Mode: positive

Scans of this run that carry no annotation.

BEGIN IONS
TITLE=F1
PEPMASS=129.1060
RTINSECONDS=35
118.061 5
113.967 19
98.964 6
93.049 6
85.085 13
84.085 100
84.051 7
83.073 6
82.071 7
82.055 6
70.068 11
68.048 5
67.059 5
END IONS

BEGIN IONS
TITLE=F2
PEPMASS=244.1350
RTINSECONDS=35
213.158 4
130.089 5
129.108 13
116.074 4
112.085 4
110.076 18
110.060 3
107.068 2
93.051 7
86.102 14
85.088 3
85.040 3
84.085 100
84.047 14
83.063 10
72.083 2
71.075 3
70.069 27
END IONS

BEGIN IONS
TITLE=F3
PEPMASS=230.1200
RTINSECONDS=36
177.112 8
154.089 7
148.091 7
140.053 12
137.114 7
132.914 7
129.107 28
115.059 8
111.097 7
109.076 7
108.082 7
99.064 8
85.993 15
84.085 100
74.064 17
71.070 7
70.069 33
69.076 8
END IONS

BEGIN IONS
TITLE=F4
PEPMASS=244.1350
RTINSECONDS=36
180.122 5
156.090 7
140.081 4
139.093 6
130.089 6
129.104 6
110.076 17
98.064 10
97.047 8
93.052 12
85.086 5
85.048 5
84.085 100
84.050 9
83.065 10
81.047 7
72.082 8
70.069 37
END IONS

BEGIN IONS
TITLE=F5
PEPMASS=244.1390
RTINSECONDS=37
199.101 6
168.085 4
137.074 5
130.093 8
129.109 8
110.075 24
107.060 5
100.113 4
96.051 7
95.066 4
86.099 10
85.090 4
84.085 100
84.047 9
83.066 8
82.070 4
71.072 4
70.068 26
END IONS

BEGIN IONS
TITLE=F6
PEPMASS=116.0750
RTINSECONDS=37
103.053 6
91.058 100
91.037 6
90.053 11
89.038 6
87.026 5
77.041 19
70.068 15
END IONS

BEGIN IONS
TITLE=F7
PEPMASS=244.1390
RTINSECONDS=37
206.083 5
173.119 6
139.092 10
130.089 16
118.069 7
112.078 9
111.083 5
110.076 34
93.051 21
86.101 37
85.091 7
84.084 100
84.048 36
83.064 9
82.067 5
72.083 16
70.069 21
69.074 6
END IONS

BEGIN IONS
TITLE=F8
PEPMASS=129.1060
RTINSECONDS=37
112.026 6
104.057 6
103.061 11
102.054 6
91.054 11
88.066 12
85.086 12
85.057 10
84.109 6
84.085 100
79.048 12
75.022 10
72.086 8
68.056 7
67.051 17
65.037 5
62.018 8
END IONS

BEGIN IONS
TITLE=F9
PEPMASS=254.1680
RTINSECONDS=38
196.122 11
195.119 100
168.127 8
167.124 63
154.078 5
153.070 4
150.097 3
126.079 8
125.075 67
123.105 5
122.101 12
110.073 7
99.068 7
98.064 73
97.080 6
84.085 6
80.056 3
70.068 22
END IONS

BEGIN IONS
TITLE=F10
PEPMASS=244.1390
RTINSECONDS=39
195.098 6
182.085 8
147.079 6
124.080 10
115.064 7
111.086 10
110.074 40
99.099 6
96.087 6
95.065 10
91.062 8
86.101 17
84.085 100
84.048 37
83.064 12
81.047 9
72.085 12
70.069 73
END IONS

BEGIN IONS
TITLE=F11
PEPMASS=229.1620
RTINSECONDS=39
183.100 14
167.075 12
145.162 7
135.103 6
129.111 6
116.076 19
97.041 7
95.060 5
86.100 52
86.061 6
84.083 28
84.046 23
83.067 16
82.070 5
72.087 23
70.069 100
69.075 6
68.055 15
END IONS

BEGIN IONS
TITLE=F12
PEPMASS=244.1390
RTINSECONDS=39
206.089 15
195.116 13
172.095 12
140.071 15
137.073 10
130.089 9
130.071 12
130.054 13
112.086 19
110.075 23
106.079 12
86.099 17
84.085 100
84.047 35
83.060 15
72.079 22
71.073 10
70.069 55
END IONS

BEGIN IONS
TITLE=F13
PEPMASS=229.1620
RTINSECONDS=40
197.099 11
183.091 9
182.094 6
181.087 6
139.114 6
136.050 6
130.068 8
120.079 6
99.064 6
96.086 7
91.056 6
86.100 51
84.086 24
84.049 11
83.064 7
72.078 16
71.049 6
70.069 100
END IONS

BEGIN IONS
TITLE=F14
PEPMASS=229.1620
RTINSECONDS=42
185.113 16
181.080 11
154.077 10
144.075 11
141.109 11
119.042 9
118.066 8
116.074 11
112.086 11
111.098 9
110.073 10
86.100 75
84.087 20
84.047 10
72.086 9
70.069 100
68.055 27
55.058 10
END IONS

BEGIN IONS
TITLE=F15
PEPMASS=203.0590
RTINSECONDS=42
147.068 8
146.064 17
144.080 7
143.078 84
142.071 27
132.070 9
130.071 42
120.977 18
120.088 12
119.071 9
118.069 100
117.061 55
116.058 8
115.058 47
91.061 20
84.085 12
77.042 7
70.067 9
END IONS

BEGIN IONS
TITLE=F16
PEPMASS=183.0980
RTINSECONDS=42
183.097 43
181.082 4
168.074 13
154.069 2
142.070 5
141.060 5
140.056 6
129.071 2
116.060 8
115.058 100
114.048 2
89.042 4
END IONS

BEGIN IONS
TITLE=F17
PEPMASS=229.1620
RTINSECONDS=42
160.082 8
158.095 14
156.063 12
142.098 8
123.051 10
118.066 13
116.071 26
100.084 12
97.046 14
86.101 98
85.089 13
85.044 16
84.085 19
84.045 23
77.039 25
72.084 34
70.069 100
64.009 8
END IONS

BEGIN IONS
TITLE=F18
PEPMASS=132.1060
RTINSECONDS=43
130.069 2
119.040 100
117.064 5
109.055 5
107.052 5
94.043 8
92.027 35
91.061 11
89.040 3
65.018 4
END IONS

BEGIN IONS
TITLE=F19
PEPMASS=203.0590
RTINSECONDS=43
160.082 8
147.067 9
146.066 22
144.084 13
143.077 32
142.069 17
132.087 27
130.071 38
120.086 15
118.069 100
117.074 13
117.061 73
116.064 10
115.058 68
103.058 22
91.061 69
84.087 15
77.041 21
END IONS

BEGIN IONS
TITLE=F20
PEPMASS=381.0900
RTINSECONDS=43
266.192 33
212.109 27
201.103 61
183.150 23
180.123 21
173.116 24
155.161 28
155.061 37
140.073 24
130.070 36
110.078 100
100.116 28
100.078 28
95.069 65
95.058 27
86.102 43
85.992 21
84.085 45
END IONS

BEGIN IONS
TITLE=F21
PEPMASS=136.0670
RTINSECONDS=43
136.067 14
120.041 9
119.040 100
110.036 3
94.045 8
93.030 3
92.052 4
92.028 38
91.058 7
77.020 2
67.031 5
65.018 2
END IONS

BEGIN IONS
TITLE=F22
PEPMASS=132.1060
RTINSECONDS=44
130.070 2
119.039 100
117.060 3
115.061 3
109.053 3
94.043 9
92.028 35
91.058 10
89.040 2
67.033 3
65.017 3
END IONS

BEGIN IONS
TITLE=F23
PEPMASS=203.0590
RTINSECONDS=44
146.065 23
144.083 15
143.072 15
142.069 24
132.083 11
130.071 27
120.086 13
119.073 14
118.068 100
117.060 38
116.055 8
115.060 61
110.079 7
105.075 13
103.059 12
91.057 60
90.048 8
70.069 12
END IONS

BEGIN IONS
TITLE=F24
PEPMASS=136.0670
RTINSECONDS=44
136.067 23
120.041 6
119.039 100
110.038 2
109.055 4
94.045 7
92.028 47
91.061 3
82.042 3
77.018 2
67.033 2
65.018 3
END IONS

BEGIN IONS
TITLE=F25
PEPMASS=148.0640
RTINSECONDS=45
135.035 28
123.097 7
110.036 14
109.039 9
108.048 14
103.060 11
93.074 10
93.033 9
92.063 7
91.057 20
84.083 11
84.047 100
83.066 15
82.040 8
81.049 7
80.027 7
77.044 9
65.016 6
END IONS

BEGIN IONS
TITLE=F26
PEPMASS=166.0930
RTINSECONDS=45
142.069 3
140.057 3
121.090 5
120.086 48
118.069 2
115.057 29
104.063 8
103.058 100
102.050 4
93.073 5
91.059 22
89.041 3
79.058 4
77.042 41
END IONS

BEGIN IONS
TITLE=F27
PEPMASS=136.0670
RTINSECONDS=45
136.065 12
120.041 8
119.039 100
110.040 2
109.055 3
94.044 6
93.032 3
92.028 42
91.057 5
77.017 3
67.034 5
65.017 2
END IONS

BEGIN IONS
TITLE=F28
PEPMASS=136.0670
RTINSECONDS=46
136.066 13
120.042 5
119.040 100
109.065 2
94.043 6
92.028 39
91.058 5
77.043 3
END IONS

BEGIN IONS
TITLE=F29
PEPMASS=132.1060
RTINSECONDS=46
130.077 3
119.039 100
117.063 4
115.055 3
107.050 2
94.044 10
92.028 40
91.059 4
90.050 2
89.061 2
89.045 6
78.041 2
77.042 7
77.017 3
67.032 4
END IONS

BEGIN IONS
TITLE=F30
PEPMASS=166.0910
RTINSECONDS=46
121.090 4
120.085 50
119.078 4
118.069 3
115.059 26
104.060 8
103.058 100
102.052 5
93.074 8
92.062 4
91.059 23
89.042 2
79.057 7
78.045 2
77.043 35
END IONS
